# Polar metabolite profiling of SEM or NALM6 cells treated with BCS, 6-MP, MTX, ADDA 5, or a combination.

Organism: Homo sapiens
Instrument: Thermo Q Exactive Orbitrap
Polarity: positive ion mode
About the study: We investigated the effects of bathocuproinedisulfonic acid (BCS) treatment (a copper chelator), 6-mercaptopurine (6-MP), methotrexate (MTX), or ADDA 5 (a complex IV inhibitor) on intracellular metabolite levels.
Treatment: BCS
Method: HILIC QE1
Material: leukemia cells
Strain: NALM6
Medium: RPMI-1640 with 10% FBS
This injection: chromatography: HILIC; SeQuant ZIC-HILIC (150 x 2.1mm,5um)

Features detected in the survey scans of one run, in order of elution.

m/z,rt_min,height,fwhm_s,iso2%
279.159,7.60,2.2e5,26,-
406.097,7.60,2.1e5,19,-
132.118,7.60,2.0e5,14,-
211.071,7.60,2.0e5,21,-
206.066,7.60,1.8e5,8,-
312.092,7.60,1.8e5,14,-
413.021,7.60,1.8e5,82,-
375.102,7.60,1.7e5,8,-
322.124,7.60,1.7e5,11,-
203.102,7.60,1.7e5,21,-
361.123,7.60,1.7e5,14,-
225.071,7.60,1.6e5,10,-
379.134,7.60,1.6e5,14,-
430.092,7.60,1.5e5,10,-
117.102,7.60,1.5e5,172,-
128.143,7.60,1.3e5,21,-
137.034,7.60,1.3e5,29,-
347.060,7.63,1.7e5,24,-
290.086,7.65,6.0e5,21,-
189.196,7.65,5.4e5,19,-
113.034,7.65,5.1e5,21,-
228.110,7.65,4.5e5,19,-
352.123,7.65,2.0e5,14,-
173.055,7.68,8.0e5,16,-
124.082,7.68,7.4e5,8,-
102.091,7.68,9.8e4,16,-
378.102,7.71,1.0e5,16,-
111.091,7.73,8.4e5,31,-
141.999,7.73,8.2e5,18,-
157.060,7.73,7.1e5,16,-
518.256,7.73,7.0e5,23,-
721.506,7.73,6.2e5,16,-
243.097,7.73,6.0e5,16,-
304.066,7.73,3.9e5,23,-
306.081,7.73,3.3e5,13,-
391.098,7.73,3.0e5,18,-
374.130,7.73,2.9e5,15,-
205.191,7.73,2.6e5,37,-
444.379,7.73,2.6e5,24,-
362.083,7.73,2.5e5,16,-
202.180,7.73,1.6e5,21,-
548.228,7.73,1.3e5,13,-
350.156,7.73,1.2e5,23,-
354.227,7.73,1.1e5,19,-
330.336,7.73,9.8e4,15,-
420.318,7.73,9.2e4,16,-
419.081,7.76,5.0e5,11,-
378.169,7.76,1.6e5,19,-
503.229,7.76,1.5e5,16,-
410.373,7.76,1.4e5,18,-
680.478,7.76,1.4e5,21,-
537.191,7.76,1.3e5,19,-
378.150,7.76,1.3e5,19,-
214.180,7.76,9.7e4,13,-
371.108,7.76,9.2e4,15,-
706.009,7.81,7.8e5,15,-
130.044,7.81,6.8e5,6,-
686.097,7.81,3.8e5,15,-
73.790,7.81,3.3e5,13,-
337.135,7.81,3.0e5,13,-
437.092,7.81,2.8e5,26,-
391.134,7.81,2.4e5,16,-
73.789,7.81,2.1e5,13,-
412.098,7.81,2.1e5,11,-
542.068,7.81,2.1e5,11,-
370.167,7.81,2.1e5,23,-
147.091,7.81,1.8e5,11,-
106.086,7.81,1.7e5,19,-
184.180,7.81,1.7e5,18,-
147.063,7.81,1.7e5,8,-
428.384,7.81,1.7e5,16,-
207.097,7.81,1.6e5,18,-
411.049,7.81,1.5e5,11,-
222.060,7.81,1.4e5,16,-
135.101,7.81,1.4e5,35,-
436.222,7.81,1.2e5,11,-
415.097,7.81,1.2e5,21,-
541.140,7.81,1.2e5,10,-
143.081,7.81,1.1e5,13,-
158.165,7.81,1.1e5,13,-
147.123,7.84,4.2e5,21,-
205.129,7.84,3.4e5,8,-
191.040,7.84,3.4e5,8,-
151.047,7.84,3.2e5,11,-
582.988,7.84,3.1e5,19,-
386.162,7.84,2.4e5,21,-
706.128,7.84,2.0e5,16,-
112.075,7.84,1.9e5,16,-
132.102,7.84,1.8e5,80,-
274.055,7.84,1.7e5,10,-
174.087,7.84,1.7e5,21,-
251.185,7.84,1.6e5,21,-
163.071,7.84,1.4e5,29,-
171.040,7.84,1.4e5,18,-
379.086,7.84,1.4e5,37,-
136.112,7.84,1.4e5,26,-
157.133,7.84,1.2e5,21,-
239.148,7.84,1.2e5,19,-
124.039,7.84,1.2e5,15,-
172.133,7.84,1.2e5,18,-
138.091,7.84,1.2e5,23,-
352.320,7.84,1.1e5,23,-
314.134,7.84,1.0e5,11,-
229.199,7.84,8.4e4,11,-
89.071,7.84,8.2e4,13,-
178.159,7.87,7.1e4,10,-
133.060,7.89,4.1e5,8,-
169.985,7.89,2.7e5,14,-
396.198,7.92,2.0e5,35,-
293.145,7.92,1.9e5,6,-
130.039,7.92,1.4e5,16,-
126.066,7.95,1.2e5,37,-
124.094,7.97,2.2e5,16,-
81.045,8.00,4.6e5,22,-
147.125,8.00,4.4e5,18,-
108.011,8.00,3.8e5,14,-
147.087,8.00,3.1e5,24,-
130.090,8.00,2.8e5,10,-
773.074,8.00,2.6e5,10,-
126.017,8.00,2.5e5,11,-
273.018,8.00,2.4e5,10,-
143.056,8.00,2.4e5,11,-
127.021,8.00,2.3e5,10,-
143.048,8.00,2.2e5,16,-
179.063,8.00,1.6e5,58,-
104.103,8.00,1.6e5,18,-
167.048,8.03,7.8e5,6,-
201.050,8.03,5.0e5,21,-
360.060,8.03,4.9e5,19,-
131.047,8.03,4.9e5,11,-
473.119,8.03,4.1e5,8,-
219.061,8.03,3.9e5,23,-
398.033,8.03,3.9e5,10,-
348.139,8.03,3.6e5,10,-
463.118,8.03,3.0e5,11,-
304.066,8.03,2.8e5,22,-
183.040,8.03,2.5e5,23,-
523.047,8.03,2.4e5,11,-
403.098,8.03,2.2e5,24,-
294.115,8.03,2.0e5,38,-
501.065,8.03,1.8e5,6,-
115.123,8.03,1.6e5,24,-
166.049,8.03,1.6e5,24,-
365.082,8.03,1.5e5,8,-
200.183,8.03,1.4e5,59,-
344.097,8.03,1.4e5,47,-
734.566,8.03,1.3e5,11,-
408.113,8.03,1.2e5,16,-
152.070,8.03,1.1e5,27,-
145.060,8.03,1.1e5,29,-
250.105,8.03,1.1e5,10,-
378.083,8.05,7.8e5,18,-
144.982,8.05,6.2e5,19,-
361.182,8.05,4.9e5,13,-
147.029,8.05,3.9e5,16,-
190.071,8.05,3.6e5,18,-
146.980,8.05,2.4e5,24,-
344.072,8.05,2.4e5,19,-
362.107,8.05,1.8e5,18,-
377.086,8.05,1.7e5,18,-
434.093,8.05,1.7e5,64,-
241.081,8.05,1.7e5,19,-
419.111,8.05,1.3e5,18,-
179.081,8.05,1.3e5,72,-
243.061,8.05,1.0e5,24,-
209.076,8.08,7.9e5,16,-
265.102,8.08,3.2e5,21,-
365.105,8.08,2.3e5,13,-
351.103,8.08,2.1e5,13,-
301.113,8.08,2.0e5,10,-
361.123,8.08,1.7e5,40,-
208.081,8.08,1.7e5,16,-
292.102,8.08,1.6e5,32,-
174.127,8.08,1.6e5,8,-
296.051,8.08,1.5e5,11,-
261.108,8.08,1.5e5,32,-
147.056,8.08,1.5e5,24,-
322.112,8.08,1.4e5,14,-
274.055,8.08,1.3e5,11,-
456.058,8.08,1.3e5,19,-
237.163,8.08,1.2e5,24,-
237.006,8.08,1.2e5,11,-
150.055,8.08,1.2e5,39,-
424.108,8.08,1.2e5,27,-
196.006,8.08,1.1e5,35,-
426.124,8.08,9.2e4,16,-
373.037,8.11,7.6e5,10,-
166.071,8.11,7.3e5,19,-
124.093,8.11,5.5e5,22,-
248.076,8.11,3.9e5,19,-
363.114,8.11,3.6e5,13,-
384.076,8.11,3.6e5,14,-
394.078,8.11,3.4e5,18,-
476.069,8.11,3.1e5,13,-
72.068,8.11,3.0e5,13,-
389.011,8.11,2.9e5,13,-
234.060,8.11,2.9e5,32,-
335.081,8.11,2.6e5,22,-
375.050,8.11,2.3e5,24,-
332.097,8.11,2.2e5,16,-
